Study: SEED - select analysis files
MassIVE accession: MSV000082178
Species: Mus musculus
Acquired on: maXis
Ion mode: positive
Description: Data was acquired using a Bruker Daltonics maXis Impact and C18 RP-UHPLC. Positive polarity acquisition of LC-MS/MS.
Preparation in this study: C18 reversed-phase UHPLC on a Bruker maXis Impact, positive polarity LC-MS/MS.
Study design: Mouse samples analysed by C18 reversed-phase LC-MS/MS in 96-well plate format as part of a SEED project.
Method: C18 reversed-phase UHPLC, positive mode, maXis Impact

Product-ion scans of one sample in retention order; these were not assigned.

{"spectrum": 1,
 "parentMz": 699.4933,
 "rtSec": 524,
 "mzs": [699.4919, 697.9763, 679.4784, 622.4356, 563.3933, 505.3486, 390.2589, 389.2613, 331.2208, 291.2226, 244.1721, 186.1267, 175.1367, 117.0943],
 "intensities": [100, 2, 2, 2, 2, 4, 2, 5, 2, 2, 2, 2, 5, 7]}

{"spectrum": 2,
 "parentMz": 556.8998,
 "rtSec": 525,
 "mzs": [555.3934, 554.8864, 554.3792, 553.8627, 536.3770, 515.3480, 355.0792, 299.0694, 285.0207, 223.0686, 157.1250, 87.0469],
 "intensities": [69, 52, 100, 54, 52, 27, 38, 57, 25, 32, 64, 41]}

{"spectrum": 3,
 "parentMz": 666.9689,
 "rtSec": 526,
 "mzs": [663.4647, 646.9415, 646.4426, 591.3806, 417.2555, 341.2003, 261.1756, 233.1803, 203.1324, 200.1288, 175.1376, 145.0905, 117.0931, 87.0460],
 "intensities": [9, 14, 27, 8, 17, 7, 8, 8, 22, 9, 7, 8, 14, 100]}

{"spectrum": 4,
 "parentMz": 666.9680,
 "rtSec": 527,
 "mzs": [663.4762, 646.9509, 646.4435, 591.3839, 475.2953, 417.2540, 341.2022, 261.1797, 233.1790, 203.1335, 175.1387, 145.0889, 117.0941, 87.0463],
 "intensities": [5, 19, 26, 7, 8, 8, 8, 12, 7, 35, 12, 8, 13, 100]}

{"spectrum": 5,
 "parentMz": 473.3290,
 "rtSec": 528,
 "mzs": [473.3239, 471.3397, 470.3551, 418.2728, 417.2654, 363.1859, 362.2034, 361.2009, 307.1154, 306.1395, 305.1377, 251.0539, 249.0749, 240.9256],
 "intensities": [16, 64, 4, 9, 17, 9, 23, 100, 11, 8, 62, 6, 15, 3]}

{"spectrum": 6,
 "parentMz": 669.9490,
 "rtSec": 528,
 "mzs": [669.9468, 649.4283, 647.4453, 646.9463, 646.4450, 591.3799, 533.3393, 475.2998, 457.2883, 417.2557, 261.1738, 203.1337, 145.0899, 87.0465],
 "intensities": [100, 2, 4, 5, 7, 2, 2, 2, 2, 3, 2, 5, 2, 26]}

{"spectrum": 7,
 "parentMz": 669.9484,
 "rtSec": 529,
 "mzs": [669.9482, 667.4633, 667.1186, 647.4431, 646.9465, 646.4435, 573.3704, 533.3397, 475.2973, 417.2523, 319.2197, 203.1355, 157.1281, 87.0461],
 "intensities": [100, 1, 1, 2, 6, 7, 1, 2, 1, 2, 2, 6, 1, 23]}

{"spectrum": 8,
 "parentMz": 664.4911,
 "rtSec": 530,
 "mzs": [662.4688, 661.4680, 649.4314, 646.4449, 591.3832, 573.3792, 417.2594, 341.2005, 261.1783, 203.1344, 145.0899, 117.0944, 87.0465, 81.0332],
 "intensities": [10, 20, 8, 11, 7, 7, 6, 7, 8, 19, 8, 17, 100, 7]}

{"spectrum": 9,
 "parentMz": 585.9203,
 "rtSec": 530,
 "mzs": [583.8959, 583.3944, 582.8804, 582.3729, 565.8969, 565.3947, 519.2743, 451.3864, 282.2897, 215.1702, 175.1384, 157.1265, 115.0791, 99.0840],
 "intensities": [43, 74, 100, 38, 47, 83, 63, 32, 35, 28, 24, 72, 29, 35]}

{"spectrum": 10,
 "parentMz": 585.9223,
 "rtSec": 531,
 "mzs": [584.3864, 583.9068, 583.3972, 582.8831, 565.4036, 520.2744, 519.2682, 371.2534, 157.1261, 117.0938, 99.0836, 81.0733],
 "intensities": [26, 100, 88, 87, 93, 30, 66, 33, 99, 28, 40, 24]}

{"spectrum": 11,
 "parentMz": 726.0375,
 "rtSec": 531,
 "mzs": [679.4807, 621.4280, 563.3878, 505.3503, 447.3016, 389.2672, 233.1794, 186.1300, 175.1380, 157.1257, 157.1113, 117.0951, 115.0786, 87.0471],
 "intensities": [22, 19, 21, 27, 27, 27, 19, 39, 70, 40, 24, 100, 40, 28]}

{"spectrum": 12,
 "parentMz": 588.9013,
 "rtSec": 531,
 "mzs": [588.9023, 565.9002, 565.3990, 520.2776, 519.2748, 429.2903, 157.1280],
 "intensities": [100, 9, 17, 6, 24, 8, 17]}

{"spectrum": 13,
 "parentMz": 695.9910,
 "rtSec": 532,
 "mzs": [675.9674, 675.4670, 417.2567, 261.1790, 233.1845, 203.1326, 200.1280, 175.1374, 145.0891, 117.0939, 99.0846, 88.0514, 87.0466, 81.0320],
 "intensities": [13, 20, 10, 9, 7, 23, 6, 11, 10, 16, 5, 6, 100, 5]}

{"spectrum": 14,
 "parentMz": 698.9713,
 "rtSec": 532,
 "mzs": [698.9714, 675.9648, 675.4649, 429.0992, 371.1098, 359.0388, 355.0790, 299.0719, 285.0169, 225.0482, 223.0701, 203.1340, 200.1265, 87.0459],
 "intensities": [100, 4, 6, 2, 4, 5, 11, 5, 3, 3, 5, 5, 2, 21]}

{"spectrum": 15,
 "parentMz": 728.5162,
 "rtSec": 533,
 "mzs": [728.5186, 726.5156, 726.1836, 725.4988, 725.1763, 699.4755, 698.9702, 698.4689, 679.4749, 447.3049, 389.2662, 175.1385, 117.0942, 87.0466],
 "intensities": [100, 4, 3, 3, 4, 4, 3, 7, 3, 4, 3, 4, 7, 6]}

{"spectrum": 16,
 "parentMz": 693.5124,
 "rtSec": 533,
 "mzs": [691.4734, 675.4671, 649.4324, 475.3013, 417.2549, 399.2443, 341.2000, 261.1762, 203.1338, 200.1280, 175.1388, 145.0893, 117.0939, 87.0463],
 "intensities": [18, 13, 6, 8, 7, 6, 6, 12, 29, 7, 8, 8, 9, 100]}

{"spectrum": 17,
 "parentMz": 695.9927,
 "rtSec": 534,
 "mzs": [675.9673, 675.4645, 649.4271, 417.2580, 319.2187, 261.1790, 233.1850, 203.1339, 200.1283, 175.1395, 145.0909, 117.0939, 88.0504, 87.0467],
 "intensities": [14, 18, 4, 9, 4, 7, 5, 21, 7, 5, 7, 10, 7, 100]}

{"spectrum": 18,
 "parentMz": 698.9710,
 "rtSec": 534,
 "mzs": [698.9724, 675.9677, 675.4670, 475.3041, 417.2563, 371.1091, 359.0403, 355.0809, 341.2005, 299.0661, 285.0162, 223.0710, 203.1335, 87.0465],
 "intensities": [100, 3, 6, 2, 3, 2, 5, 11, 3, 4, 2, 4, 5, 18]}

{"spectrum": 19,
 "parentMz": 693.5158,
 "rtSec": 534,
 "mzs": [691.4788, 690.5401, 690.4633, 675.4701, 475.2967, 359.2109, 261.1763, 226.9558, 203.1331, 175.1355, 157.1270, 117.0935, 88.0472, 87.0467],
 "intensities": [20, 10, 10, 17, 8, 8, 7, 7, 23, 8, 8, 12, 8, 100]}

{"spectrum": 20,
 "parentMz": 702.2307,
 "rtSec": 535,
 "mzs": [700.4819, 699.9754, 699.4737, 698.9721, 698.4690, 675.9695, 675.4701, 429.0976, 359.0408, 356.0779, 355.0794, 299.0705, 225.0508, 223.0706],
 "intensities": [4, 22, 51, 100, 39, 5, 4, 3, 5, 3, 7, 6, 3, 3]}

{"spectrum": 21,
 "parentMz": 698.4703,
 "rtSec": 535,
 "mzs": [698.4705, 676.4692, 675.9730, 675.4684, 631.4194, 417.2552, 359.0395, 355.0792, 299.0663, 261.1788, 226.9579, 203.1349, 200.1268, 87.0467],
 "intensities": [100, 2, 2, 5, 2, 2, 2, 3, 2, 1, 2, 3, 3, 25]}

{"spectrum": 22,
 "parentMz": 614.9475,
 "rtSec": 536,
 "mzs": [613.4407, 612.9344, 612.4196, 611.9097, 611.4037, 594.9318, 594.4182, 479.2619, 371.2534, 175.1393, 157.1288, 99.0835, 97.0676, 87.0466],
 "intensities": [45, 30, 68, 100, 48, 43, 61, 61, 29, 30, 92, 35, 23, 24]}

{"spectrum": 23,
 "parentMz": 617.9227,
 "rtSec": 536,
 "mzs": [617.9240, 615.4240, 594.9231, 594.4221, 558.0248, 540.0195, 479.2684, 478.0048, 476.0036, 456.0083, 393.9753, 216.9308, 157.1272, 99.0830],
 "intensities": [100, 3, 4, 10, 8, 19, 8, 7, 4, 4, 5, 3, 7, 9]}

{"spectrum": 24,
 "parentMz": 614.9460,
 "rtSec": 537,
 "mzs": [613.4274, 612.9265, 612.4146, 611.9073, 611.4020, 597.4057, 594.9270, 594.4244, 480.2660, 479.2649, 157.1262, 115.0781, 99.0843, 87.0480],
 "intensities": [23, 42, 100, 100, 85, 19, 35, 44, 18, 62, 57, 18, 22, 20]}

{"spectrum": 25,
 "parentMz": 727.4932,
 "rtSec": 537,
 "mzs": [727.4926, 725.5193, 707.4796, 704.9926, 704.4914, 533.3442, 417.2561, 341.2056, 261.1779, 203.1338, 200.1266, 145.0913, 87.0469, 81.0326],
 "intensities": [100, 2, 2, 2, 2, 2, 3, 3, 2, 5, 2, 2, 20, 2]}

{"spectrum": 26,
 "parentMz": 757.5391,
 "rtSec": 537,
 "mzs": [757.5394, 728.4960, 727.4958, 621.4352, 563.3890, 447.3065, 429.2982, 313.2063, 233.1816, 186.1297, 175.1379, 117.0947, 99.0832, 87.0473],
 "intensities": [100, 2, 4, 2, 3, 2, 2, 2, 4, 3, 5, 9, 2, 2]}

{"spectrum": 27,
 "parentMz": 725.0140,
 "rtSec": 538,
 "mzs": [705.4971, 704.9982, 704.4875, 475.2990, 359.2138, 319.2217, 261.1747, 233.1806, 203.1353, 200.1272, 145.0906, 117.0956, 87.0465, 81.0337],
 "intensities": [8, 8, 12, 8, 7, 9, 9, 8, 35, 9, 10, 12, 100, 9]}

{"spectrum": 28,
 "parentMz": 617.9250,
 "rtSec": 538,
 "mzs": [617.9254, 615.5921, 594.9149, 594.4168, 573.3748, 558.0270, 540.0193, 480.2616, 479.2637, 478.0029, 415.9897, 413.9872, 216.9317, 157.1285],
 "intensities": [100, 9, 7, 15, 7, 14, 38, 6, 17, 21, 6, 7, 7, 18]}

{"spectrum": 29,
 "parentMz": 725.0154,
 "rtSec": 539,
 "mzs": [705.4902, 704.9942, 704.4927, 417.2585, 359.2162, 341.1995, 261.1765, 233.1840, 203.1329, 200.1278, 175.1399, 145.0922, 117.0953, 87.0469],
 "intensities": [8, 14, 17, 6, 5, 7, 8, 6, 26, 20, 8, 8, 11, 100]}

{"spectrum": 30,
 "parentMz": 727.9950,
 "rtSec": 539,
 "mzs": [727.9957, 707.4762, 705.4974, 704.9971, 704.4888, 649.4341, 417.2611, 341.2025, 319.2210, 261.1753, 203.1344, 200.1282, 145.0917, 87.0463],
 "intensities": [100, 1, 2, 3, 4, 1, 2, 2, 2, 2, 4, 2, 2, 18]}

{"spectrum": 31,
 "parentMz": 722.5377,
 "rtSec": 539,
 "mzs": [719.5181, 704.4877, 649.4324, 417.2582, 341.2029, 319.2210, 261.1766, 233.1832, 226.9590, 203.1340, 175.1389, 145.0908, 87.0468, 81.0329],
 "intensities": [5, 6, 6, 6, 8, 6, 12, 5, 5, 17, 7, 11, 100, 6]}

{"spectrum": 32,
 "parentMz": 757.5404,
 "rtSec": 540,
 "mzs": [757.5421, 727.9984, 727.4893, 679.4765, 563.3943, 505.3504, 447.3020, 389.2616, 313.2067, 233.1828, 186.1293, 175.1400, 117.0942, 87.0454],
 "intensities": [100, 6, 6, 3, 3, 3, 3, 3, 3, 5, 4, 6, 6, 5]}

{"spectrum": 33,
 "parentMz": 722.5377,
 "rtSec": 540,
 "mzs": [704.4902, 475.3003, 457.2918, 417.2566, 359.2148, 341.2043, 261.1788, 203.1351, 200.1289, 175.1382, 145.0882, 117.0943, 88.0495, 87.0467],
 "intensities": [7, 7, 5, 7, 9, 6, 8, 22, 7, 5, 7, 11, 7, 100]}

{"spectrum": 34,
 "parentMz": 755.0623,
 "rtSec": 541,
 "mzs": [751.5131, 679.4688, 621.4310, 563.3953, 505.3481, 389.2640, 233.1826, 175.1400, 157.1258, 157.1109, 145.0895, 117.0925, 115.0793, 87.0472],
 "intensities": [33, 38, 29, 44, 38, 47, 51, 100, 34, 31, 29, 84, 37, 28]}

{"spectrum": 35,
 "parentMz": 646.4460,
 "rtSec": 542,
 "mzs": [646.4459, 643.4482, 624.4435, 623.9449, 623.4396, 479.2669, 429.2993, 353.2415, 215.1698, 177.1256, 157.1278, 115.0798, 99.0844, 81.0320],
 "intensities": [100, 2, 2, 4, 6, 4, 3, 2, 2, 2, 12, 2, 3, 3]}

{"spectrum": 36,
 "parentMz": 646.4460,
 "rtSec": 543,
 "mzs": [646.4467, 643.4446, 625.9230, 624.4423, 623.9456, 623.4447, 594.4303, 479.2627, 371.2466, 215.1678, 184.8949, 157.1272, 115.0803, 99.0844],
 "intensities": [100, 2, 2, 2, 5, 4, 2, 3, 2, 2, 2, 8, 1, 4]}

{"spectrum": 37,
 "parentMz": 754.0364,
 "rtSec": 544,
 "mzs": [754.0336, 734.0087, 733.5132, 261.1767, 229.1491, 226.9565, 203.1354, 200.1300, 175.1407, 145.0916, 117.0932, 88.0514, 87.0465, 81.0347],
 "intensities": [9, 11, 19, 11, 12, 9, 31, 16, 15, 18, 22, 10, 100, 9]}

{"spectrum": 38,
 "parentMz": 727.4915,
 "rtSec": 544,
 "mzs": [727.4911, 725.8505, 725.5080, 725.1691, 724.8512, 533.3528, 475.2992, 309.2880, 233.1852, 226.9517, 203.1345, 117.0980, 87.0460],
 "intensities": [100, 4, 4, 9, 4, 4, 6, 4, 6, 3, 4, 5, 24]}

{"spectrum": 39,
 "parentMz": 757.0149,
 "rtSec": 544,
 "mzs": [757.0150, 754.0358, 734.0200, 733.5134, 707.4748, 417.2555, 341.2031, 319.2249, 261.1772, 229.1497, 203.1352, 200.1265, 145.0921, 87.0468],
 "intensities": [100, 2, 3, 3, 2, 3, 2, 2, 3, 3, 6, 5, 2, 17]}

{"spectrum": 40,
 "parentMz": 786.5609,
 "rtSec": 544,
 "mzs": [786.5613, 783.5472, 757.5217, 757.0209, 756.5143, 505.3465, 447.3081, 313.2076, 233.1802, 215.1509, 186.1316, 175.1388, 157.1092, 117.0951],
 "intensities": [100, 3, 4, 4, 9, 4, 3, 3, 4, 2, 3, 6, 3, 9]}

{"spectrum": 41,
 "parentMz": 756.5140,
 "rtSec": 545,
 "mzs": [756.5135, 754.5261, 734.0138, 733.5113, 475.2996, 417.2554, 319.2203, 261.1781, 229.1481, 203.1350, 200.1291, 145.0899, 117.0950, 87.0463],
 "intensities": [100, 1, 2, 2, 2, 3, 2, 2, 2, 7, 3, 2, 2, 19]}

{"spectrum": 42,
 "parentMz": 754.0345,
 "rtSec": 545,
 "mzs": [734.0203, 733.5107, 533.3401, 475.3005, 417.2583, 341.2036, 261.1771, 233.1803, 203.1338, 200.1296, 175.1368, 145.0901, 117.0938, 87.0464],
 "intensities": [9, 11, 9, 7, 9, 7, 9, 11, 33, 10, 11, 16, 13, 100]}

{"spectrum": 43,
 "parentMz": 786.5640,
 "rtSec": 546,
 "mzs": [786.5597, 757.5131, 757.0057, 756.5111, 621.4254, 563.3878, 505.3531, 447.3016, 389.2641, 371.2582, 233.1829, 186.1303, 175.1385, 117.0941],
 "intensities": [100, 3, 6, 10, 3, 2, 4, 3, 4, 2, 5, 6, 7, 6]}

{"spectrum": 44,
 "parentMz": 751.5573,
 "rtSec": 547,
 "mzs": [749.5063, 733.5089, 475.3015, 417.2589, 341.2054, 261.1761, 203.1333, 200.1277, 175.1374, 145.0900, 117.0935, 88.0506, 87.0465, 81.0329],
 "intensities": [7, 8, 7, 6, 6, 12, 20, 7, 7, 8, 9, 5, 100, 8]}

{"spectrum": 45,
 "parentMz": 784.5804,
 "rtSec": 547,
 "mzs": [781.5510, 737.5166, 621.4306, 563.3843, 506.3478, 505.3435, 447.3063, 389.2616, 313.2080, 233.1802, 186.1272, 175.1366, 157.1094, 117.0944],
 "intensities": [18, 23, 30, 29, 21, 29, 38, 37, 28, 33, 31, 46, 20, 100]}

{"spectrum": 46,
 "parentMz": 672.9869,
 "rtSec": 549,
 "mzs": [671.4647, 670.9630, 670.4678, 669.9490, 669.4475, 652.9596, 479.2637, 233.1812, 177.1241, 175.1370, 157.1268, 117.0950, 99.0812, 87.0460],
 "intensities": [14, 26, 60, 100, 79, 12, 12, 12, 12, 13, 79, 15, 17, 28]}

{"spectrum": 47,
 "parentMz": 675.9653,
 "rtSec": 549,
 "mzs": [675.9675, 673.7911, 673.4659, 653.4670, 652.9686, 652.4608, 631.4409, 479.2623, 429.2931, 411.2793, 226.9562, 215.1706, 157.1275, 99.0831],
 "intensities": [100, 2, 3, 2, 7, 6, 3, 2, 3, 2, 2, 4, 17, 6]}

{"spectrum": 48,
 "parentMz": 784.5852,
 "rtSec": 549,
 "mzs": [783.0595, 763.5375, 679.4700, 503.3317, 389.2561, 371.2494, 291.2253, 226.9565, 203.1315, 200.1298, 175.1385, 117.0930, 115.0783, 87.0462],
 "intensities": [24, 25, 34, 25, 25, 37, 30, 29, 52, 21, 40, 40, 22, 100]}

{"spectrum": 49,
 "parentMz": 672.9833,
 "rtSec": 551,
 "mzs": [670.9662, 670.4539, 669.9462, 669.4418, 652.9560, 652.4627, 479.2591, 353.2397, 226.9566, 215.1690, 175.1393, 157.1261, 99.0831, 87.0471],
 "intensities": [59, 50, 91, 70, 24, 30, 16, 17, 15, 19, 13, 100, 20, 17]}

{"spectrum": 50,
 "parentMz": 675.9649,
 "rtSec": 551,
 "mzs": [675.9651, 654.4528, 653.4595, 652.9623, 652.4651, 487.3303, 371.2524, 216.9270, 157.1260, 99.0833],
 "intensities": [100, 2, 4, 4, 6, 2, 2, 3, 12, 4]}

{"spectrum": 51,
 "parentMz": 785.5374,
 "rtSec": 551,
 "mzs": [785.5336, 783.5493, 783.1970, 783.0574, 782.2090, 763.8557, 762.5381, 261.1783, 233.1796, 229.1479, 203.1324, 200.1233, 117.0923, 87.0461],
 "intensities": [100, 3, 4, 3, 2, 2, 3, 4, 2, 3, 10, 2, 2, 18]}

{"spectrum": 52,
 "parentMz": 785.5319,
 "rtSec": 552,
 "mzs": [785.5342, 783.5436, 783.2077, 783.0582, 782.2088, 763.0320, 762.5279, 341.1992, 261.1776, 203.1344, 200.1254, 175.1381, 145.0892, 87.0466],
 "intensities": [100, 2, 3, 2, 3, 2, 2, 2, 4, 6, 3, 2, 2, 21]}

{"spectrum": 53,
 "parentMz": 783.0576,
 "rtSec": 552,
 "mzs": [781.2042, 762.5296, 417.2547, 319.2201, 261.1782, 233.1816, 229.1496, 204.1372, 203.1325, 200.1282, 175.1383, 145.0900, 117.0934, 87.0460],
 "intensities": [20, 9, 9, 9, 9, 8, 10, 7, 28, 14, 13, 19, 15, 100]}

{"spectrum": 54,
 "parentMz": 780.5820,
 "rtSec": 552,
 "mzs": [360.0380, 359.0399, 357.0754, 356.0800, 355.0812, 300.0711, 299.0691, 261.1788, 223.0692, 203.1346, 200.1272, 175.1392, 145.0897, 87.0462],
 "intensities": [11, 9, 12, 19, 22, 9, 10, 13, 10, 35, 18, 11, 9, 100]}

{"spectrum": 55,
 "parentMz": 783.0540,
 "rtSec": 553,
 "mzs": [783.0462, 763.5357, 763.0366, 762.5282, 417.2539, 233.1810, 204.1377, 203.1342, 200.1285, 175.1388, 145.0898, 117.0943, 88.0490, 87.0465],
 "intensities": [7, 9, 9, 7, 8, 8, 9, 29, 11, 8, 12, 13, 7, 100]}

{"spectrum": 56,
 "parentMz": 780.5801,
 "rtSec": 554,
 "mzs": [778.5388, 707.4743, 591.3846, 417.2565, 355.0750, 319.2201, 261.1780, 233.1820, 203.1331, 200.1273, 175.1382, 145.0900, 117.0946, 87.0467],
 "intensities": [7, 8, 7, 9, 11, 9, 18, 8, 22, 8, 8, 14, 17, 100]}

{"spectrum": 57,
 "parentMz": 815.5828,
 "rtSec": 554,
 "mzs": [815.5813, 786.5418, 786.0308, 785.5344, 621.4353, 563.3922, 505.3487, 447.3016, 233.1818, 226.9556, 186.1290, 175.1378, 157.1101, 117.0947],
 "intensities": [100, 3, 6, 7, 4, 3, 3, 3, 5, 3, 5, 7, 3, 8]}

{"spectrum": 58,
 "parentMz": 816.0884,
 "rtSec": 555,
 "mzs": [816.0840, 814.5627, 795.5685, 786.0311, 785.5355, 679.4791, 563.3875, 505.3438, 389.2595, 233.1808, 215.1534, 175.1380, 117.0937, 87.0469],
 "intensities": [100, 20, 3, 4, 8, 3, 3, 4, 4, 3, 4, 7, 6, 3]}

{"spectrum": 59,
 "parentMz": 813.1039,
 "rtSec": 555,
 "mzs": [727.4918, 679.4756, 621.4321, 563.3958, 505.3493, 447.3051, 389.2603, 313.2018, 291.2271, 233.1818, 226.9585, 186.1292, 175.1383, 117.0939],
 "intensities": [21, 38, 31, 30, 29, 37, 26, 25, 23, 50, 18, 40, 86, 100]}

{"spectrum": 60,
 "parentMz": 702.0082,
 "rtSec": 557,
 "mzs": [700.4960, 699.9822, 699.4756, 698.9674, 698.4681, 681.9886, 681.4892, 429.3003, 371.2509, 226.9567, 215.1734, 158.9671, 157.1269, 87.0466],
 "intensities": [12, 20, 61, 100, 86, 12, 13, 8, 9, 55, 11, 16, 67, 14]}

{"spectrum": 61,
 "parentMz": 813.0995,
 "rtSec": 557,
 "mzs": [737.5169, 563.3859, 505.3420, 447.3021, 389.2655, 291.2233, 273.1938, 233.1793, 203.1334, 186.1278, 175.1386, 157.1111, 117.0943, 87.0456],
 "intensities": [41, 57, 47, 34, 36, 44, 29, 75, 52, 31, 46, 36, 92, 100]}

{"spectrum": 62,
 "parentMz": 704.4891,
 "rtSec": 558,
 "mzs": [704.4869, 681.9897, 681.4803, 487.3300, 469.3199, 362.9326, 355.0818, 226.9575, 215.1654, 158.9677, 157.1272, 115.0774, 99.0831, 81.0721],
 "intensities": [100, 3, 6, 2, 2, 2, 2, 9, 2, 4, 15, 3, 5, 2]}

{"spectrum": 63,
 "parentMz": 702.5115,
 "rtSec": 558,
 "mzs": [699.9722, 699.4633, 698.9703, 698.4618, 681.9916, 681.4925, 371.2500, 362.9385, 264.2737, 226.9567, 158.9697, 157.1274, 115.0776, 99.0836],
 "intensities": [39, 67, 85, 19, 29, 49, 19, 18, 18, 84, 56, 100, 25, 37]}

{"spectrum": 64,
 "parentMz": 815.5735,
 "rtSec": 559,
 "mzs": [815.5705, 679.4804, 621.4310, 505.3498, 447.3036, 261.1726, 255.1618, 233.1812, 203.1328, 200.1277, 175.1373, 157.1265, 117.0936, 87.0463],
 "intensities": [100, 4, 4, 5, 6, 2, 2, 3, 8, 2, 3, 4, 6, 19]}

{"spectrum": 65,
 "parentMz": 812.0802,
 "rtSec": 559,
 "mzs": [791.5532, 737.5269, 563.3887, 447.3028, 341.2028, 261.1774, 233.1799, 229.1486, 203.1331, 200.1258, 175.1377, 157.1268, 117.0941, 87.0467],
 "intensities": [12, 10, 16, 16, 11, 22, 21, 10, 36, 14, 19, 12, 27, 100]}

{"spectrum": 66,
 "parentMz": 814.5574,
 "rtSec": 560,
 "mzs": [814.5551, 812.5732, 812.0773, 533.3454, 475.2988, 417.2572, 341.2046, 261.1726, 229.1505, 203.1338, 200.1279, 145.0893, 117.0941, 87.0462],
 "intensities": [100, 2, 3, 2, 3, 2, 2, 3, 2, 6, 5, 3, 3, 22]}

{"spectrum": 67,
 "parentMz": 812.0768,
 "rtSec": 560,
 "mzs": [591.3849, 417.2534, 341.2021, 319.2196, 261.1754, 233.1797, 204.1392, 203.1339, 200.1275, 175.1353, 157.1299, 145.0905, 117.0942, 87.0462],
 "intensities": [8, 7, 9, 9, 20, 8, 8, 39, 13, 11, 9, 17, 14, 100]}

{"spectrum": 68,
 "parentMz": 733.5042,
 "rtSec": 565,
 "mzs": [733.5075, 730.0187, 711.0126, 429.2941, 226.9576, 216.9256, 215.1681, 206.1441, 158.9667, 157.1273, 116.0800, 99.0849, 87.0445],
 "intensities": [100, 3, 2, 3, 11, 2, 4, 2, 3, 11, 2, 3, 3]}

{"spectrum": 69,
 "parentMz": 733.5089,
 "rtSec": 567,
 "mzs": [733.5088, 731.5402, 710.5100, 429.2946, 371.2484, 362.9356, 226.9560, 215.1700, 177.1236, 175.1361, 158.9682, 157.1264, 115.0772, 87.0470],
 "intensities": [100, 4, 3, 3, 3, 2, 9, 3, 2, 2, 6, 10, 2, 2]}

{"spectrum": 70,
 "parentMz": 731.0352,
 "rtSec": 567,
 "mzs": [729.5016, 729.0181, 728.4960, 727.9907, 727.4867, 711.0007, 710.5113, 429.2947, 226.9573, 215.1706, 157.1257, 117.0921, 99.0842, 87.0476],
 "intensities": [13, 14, 47, 100, 51, 20, 12, 11, 31, 11, 60, 16, 16, 15]}

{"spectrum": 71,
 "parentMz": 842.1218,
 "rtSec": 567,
 "mzs": [679.4695, 563.3912, 447.3033, 261.1807, 258.1685, 233.1824, 226.9565, 203.1319, 186.1294, 175.1354, 157.1268, 145.0901, 117.0937, 87.0461],
 "intensities": [22, 31, 29, 17, 14, 18, 39, 42, 29, 27, 18, 29, 41, 100]}

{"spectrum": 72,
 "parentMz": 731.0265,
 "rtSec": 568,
 "mzs": [729.4937, 728.9996, 728.4929, 727.9927, 727.9219, 727.4869, 710.5170, 705.4821, 226.9570, 215.1730, 206.1435, 157.1281, 99.0817, 87.0482],
 "intensities": [13, 22, 46, 100, 10, 83, 13, 10, 33, 16, 12, 50, 12, 10]}

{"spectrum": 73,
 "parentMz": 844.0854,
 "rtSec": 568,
 "mzs": [844.0778, 841.5861, 841.1005, 737.5206, 679.4771, 621.4340, 505.3507, 447.3011, 261.1770, 229.1482, 203.1349, 200.1259, 117.0943, 87.0464],
 "intensities": [100, 3, 3, 2, 2, 2, 2, 2, 4, 3, 7, 3, 6, 20]}

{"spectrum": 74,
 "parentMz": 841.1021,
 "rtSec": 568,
 "mzs": [841.1004, 563.3889, 505.3455, 319.2194, 261.1736, 229.1489, 226.9573, 203.1328, 200.1264, 186.1280, 175.1373, 145.0908, 117.0951, 87.0463],
 "intensities": [16, 16, 14, 9, 14, 14, 19, 36, 26, 10, 18, 19, 25, 100]}

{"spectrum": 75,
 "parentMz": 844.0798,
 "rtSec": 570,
 "mzs": [844.0776, 842.0995, 841.5988, 841.0999, 563.3930, 417.2552, 261.1758, 233.1817, 203.1346, 200.1269, 186.1279, 157.1091, 117.0949, 87.0460],
 "intensities": [100, 3, 3, 3, 2, 3, 3, 2, 4, 3, 2, 2, 2, 14]}

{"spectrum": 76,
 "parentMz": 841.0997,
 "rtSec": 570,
 "mzs": [841.0990, 821.5899, 475.2996, 261.1779, 233.1811, 229.1494, 226.9576, 203.1335, 200.1268, 175.1391, 145.0900, 117.0947, 99.0837, 87.0465],
 "intensities": [16, 10, 11, 17, 15, 16, 23, 45, 25, 19, 15, 24, 12, 100]}

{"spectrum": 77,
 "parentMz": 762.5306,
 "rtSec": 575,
 "mzs": [762.5302, 760.8770, 759.1891, 679.4775, 429.2890, 420.8914, 261.1776, 226.9568, 216.9305, 215.1691, 177.1234, 157.1264, 115.0782, 99.0831],
 "intensities": [100, 3, 3, 3, 3, 4, 3, 18, 10, 6, 3, 17, 4, 6]}

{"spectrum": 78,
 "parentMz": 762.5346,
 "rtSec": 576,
 "mzs": [762.5290, 740.5417, 740.0300, 727.9897, 429.2861, 420.8969, 371.2561, 352.9073, 226.9564, 216.9284, 158.9683, 157.1260, 115.0787, 87.0473],
 "intensities": [100, 4, 3, 4, 3, 4, 3, 3, 15, 6, 5, 12, 4, 3]}

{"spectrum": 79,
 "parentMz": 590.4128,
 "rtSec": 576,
 "mzs": [590.4163, 588.8997, 588.5668, 588.3942, 587.5638, 587.4980, 331.2184, 252.8837, 226.9571, 216.9288, 184.8915, 158.9684, 117.0941, 90.9793],
 "intensities": [100, 9, 13, 10, 29, 3, 3, 4, 11, 9, 4, 7, 5, 4]}

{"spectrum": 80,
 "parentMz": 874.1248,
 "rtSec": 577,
 "mzs": [874.1234, 872.5991, 679.4706, 621.4305, 563.3848, 505.3431, 447.2996, 261.1762, 226.9561, 203.1347, 186.1283, 175.1384, 117.0934, 87.0464],
 "intensities": [71, 100, 3, 3, 3, 3, 3, 4, 5, 3, 3, 3, 3, 13]}

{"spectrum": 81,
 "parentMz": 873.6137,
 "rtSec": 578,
 "mzs": [873.6144, 870.6157, 870.1248, 737.5170, 679.4763, 621.4291, 563.3895, 226.9581, 203.1336, 200.1225, 175.1365, 117.0922, 99.0831, 87.0462],
 "intensities": [100, 4, 3, 4, 4, 4, 5, 4, 8, 4, 4, 5, 3, 19]}

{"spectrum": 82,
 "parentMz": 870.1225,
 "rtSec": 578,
 "mzs": [870.1224, 679.4720, 621.4338, 505.3441, 417.2511, 261.1745, 233.1814, 226.9557, 203.1330, 200.1277, 186.1312, 175.1364, 117.0950, 87.0455],
 "intensities": [25, 21, 26, 19, 20, 23, 30, 24, 69, 31, 19, 34, 52, 100]}

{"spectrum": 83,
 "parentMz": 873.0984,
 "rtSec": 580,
 "mzs": [873.1002, 870.6320, 737.5151, 621.4302, 447.3008, 261.1768, 233.1813, 226.9561, 203.1311, 200.1268, 186.1290, 157.1077, 117.0940, 87.0462],
 "intensities": [100, 4, 3, 3, 3, 3, 4, 5, 7, 3, 4, 4, 3, 22]}

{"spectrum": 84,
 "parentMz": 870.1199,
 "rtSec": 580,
 "mzs": [870.1191, 737.5192, 679.4659, 563.3954, 389.2594, 261.1759, 233.1809, 226.9595, 203.1329, 200.1264, 175.1373, 157.1262, 117.0945, 87.0461],
 "intensities": [29, 17, 25, 21, 22, 18, 20, 25, 68, 23, 44, 19, 47, 100]}

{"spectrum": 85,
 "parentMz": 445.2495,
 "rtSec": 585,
 "mzs": [445.2506, 443.3394, 399.2405, 341.1999, 299.1669, 226.9640, 175.0384, 107.9700, 90.9793, 80.9509],
 "intensities": [100, 20, 24, 10, 7, 5, 8, 5, 10, 6]}

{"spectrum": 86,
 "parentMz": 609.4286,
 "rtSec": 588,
 "mzs": [609.4254, 505.3398, 467.8143, 447.3050, 438.2967, 327.3440, 322.2130, 310.3167, 282.3236, 216.9261, 200.9590, 175.1370, 117.0939, 87.0457],
 "intensities": [100, 4, 3, 6, 3, 3, 3, 3, 4, 3, 8, 4, 6, 4]}

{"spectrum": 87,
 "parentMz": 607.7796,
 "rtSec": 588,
 "mzs": [605.4033, 604.4146, 505.3414, 487.3423, 466.8166, 448.3085, 447.2989, 331.2167, 282.3278, 226.9587, 200.9568, 157.1083, 117.0927, 87.0457],
 "intensities": [81, 94, 36, 38, 38, 46, 100, 42, 47, 69, 71, 31, 58, 41]}

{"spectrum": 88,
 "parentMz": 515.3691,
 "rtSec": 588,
 "mzs": [515.3669, 513.3408, 469.3267, 262.8740, 226.9575, 158.9662, 107.9690, 90.9798],
 "intensities": [100, 7, 7, 5, 13, 12, 7, 5]}

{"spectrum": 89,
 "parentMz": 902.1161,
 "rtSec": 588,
 "mzs": [902.1202, 900.3088, 899.9792, 899.6450, 899.1316, 447.2939, 309.2870, 261.1753, 226.9589, 203.1329, 200.1277, 157.1059, 117.0930, 87.0460],
 "intensities": [100, 4, 5, 6, 4, 3, 6, 3, 4, 6, 6, 4, 6, 23]}

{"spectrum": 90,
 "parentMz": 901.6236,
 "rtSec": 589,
 "mzs": [901.6199, 899.9724, 899.6378, 899.1460, 309.2895, 229.1474, 226.9567, 203.1333, 200.1280, 186.1302, 175.1380, 117.0964, 99.0831, 87.0454],
 "intensities": [100, 4, 7, 4, 6, 4, 4, 8, 4, 3, 3, 5, 4, 17]}

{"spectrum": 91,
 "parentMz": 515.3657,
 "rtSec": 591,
 "mzs": [515.3670, 226.9594, 158.9678, 90.9793],
 "intensities": [100, 8, 6, 12]}
